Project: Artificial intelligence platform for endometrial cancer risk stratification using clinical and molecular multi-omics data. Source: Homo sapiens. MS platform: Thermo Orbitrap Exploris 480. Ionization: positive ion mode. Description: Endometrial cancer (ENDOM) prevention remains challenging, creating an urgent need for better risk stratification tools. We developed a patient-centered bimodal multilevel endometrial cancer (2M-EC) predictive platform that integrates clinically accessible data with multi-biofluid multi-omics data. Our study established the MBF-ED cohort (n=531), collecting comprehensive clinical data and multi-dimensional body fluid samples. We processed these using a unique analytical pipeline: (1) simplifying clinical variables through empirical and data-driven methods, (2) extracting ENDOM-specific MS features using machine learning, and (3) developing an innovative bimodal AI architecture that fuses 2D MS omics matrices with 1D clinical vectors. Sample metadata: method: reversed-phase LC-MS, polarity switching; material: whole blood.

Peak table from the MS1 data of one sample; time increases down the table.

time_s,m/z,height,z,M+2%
469,520.362,1.6e6,3,-
469,495.427,1.4e6,1,-
469,529.697,4.1e5,-,-
470,429.300,3.9e6,1,-
470,135.084,2.8e6,-,-
470,771.526,2.1e6,2,-
470,351.214,2.0e6,-,-
470,229.118,8.7e5,-,-
470,490.291,6.1e6,1,-
470,104.107,5.9e6,-,-
470,76.076,5.0e6,-,-
470,749.513,3.1e6,2,-
470,184.073,3.0e6,-,-
470,505.687,1.6e6,3,-
470,487.303,6.9e5,-,-
470,431.217,4.9e5,-,-
470,575.268,4.8e5,-,-
470,509.286,4.3e5,-,-
471,332.316,3.4e6,1,-
471,727.500,3.3e6,2,-
471,484.384,2.4e6,1,-
471,505.233,1.9e6,1,-
471,472.342,1.6e6,-,-
471,491.011,1.5e6,3,-
471,649.284,1.4e6,1,-
471,386.327,1.1e6,-,-
471,580.280,8.6e5,-,-
471,417.143,6.3e5,-,-
471,467.357,6.1e5,-,-
471,415.145,5.9e5,-,-
471,489.339,5.4e5,-,-
471,734.261,4.7e5,-,-
471,808.583,4.3e5,-,-
472,466.352,1.1e6,-,-
472,500.258,6.4e5,-,-
472,316.284,6.3e5,-,-
472,705.487,5.1e6,2,-
472,135.084,3.0e6,-,-
472,357.279,2.1e6,1,-
472,419.276,2.0e6,-,-
